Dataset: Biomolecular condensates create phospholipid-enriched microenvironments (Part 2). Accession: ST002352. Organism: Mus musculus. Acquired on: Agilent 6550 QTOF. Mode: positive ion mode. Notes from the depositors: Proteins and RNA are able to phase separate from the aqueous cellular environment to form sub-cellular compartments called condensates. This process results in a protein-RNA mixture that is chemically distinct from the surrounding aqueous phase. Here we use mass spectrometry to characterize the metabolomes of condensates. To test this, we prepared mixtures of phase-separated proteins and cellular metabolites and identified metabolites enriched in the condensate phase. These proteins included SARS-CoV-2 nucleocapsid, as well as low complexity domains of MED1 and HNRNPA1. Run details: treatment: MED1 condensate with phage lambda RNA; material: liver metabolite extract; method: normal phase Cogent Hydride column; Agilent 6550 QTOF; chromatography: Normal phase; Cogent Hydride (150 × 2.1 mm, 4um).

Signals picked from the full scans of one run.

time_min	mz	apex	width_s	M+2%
0.69	583.2	9.6e3	9	-
0.69	455.4	8.0e3	6	-
0.69	306.2	7.2e3	7	-
0.71	298.3	2.1e4	34	-
0.71	137.1	1.8e4	11	-
0.71	173.1	1.5e4	42	-
0.71	228.2	1.4e4	8	-
0.71	235.2	1.2e4	9	-
0.71	334.2	1.0e4	21	-
0.71	365.3	8.0e3	9	-
0.71	193.2	7.8e3	4	-
0.72	360.3	3.2e4	12	-
0.72	414.4	1.7e4	4	-
0.72	647.1	1.4e4	17	-
0.72	697.3	1.4e4	15	-
0.72	187.1	1.4e4	39	-
0.72	580.1	1.2e4	9	-
0.72	238.1	1.2e4	43	-
0.72	467.4	1.1e4	35	-
0.74	300.3	3.3e4	13	-
0.74	174.1	1.8e4	39	-
0.74	139.1	1.4e4	8	-
0.74	426.4	1.4e4	31	-
0.74	168.1	1.3e4	39	-
0.74	244.1	1.3e4	23	-
0.74	902.2	1.2e4	14	-
0.74	440.3	1.0e4	14	-
0.74	177.1	8.3e3	7	-
0.76	328.3	3.2e4	11	-
0.76	332.2	3.0e4	11	-
0.76	388.3	3.0e4	9	-
0.76	371.1	2.3e4	17	-
0.76	216.2	2.2e4	18	-
0.76	202.1	2.2e4	18	-
0.76	279.2	1.5e4	24	-
0.78	360.3	3.1e4	6	-
0.78	418.1	2.9e4	16	-
0.78	281.2	1.9e4	13	-
0.78	243.1	1.9e4	23	-
0.78	255.2	1.7e4	17	-
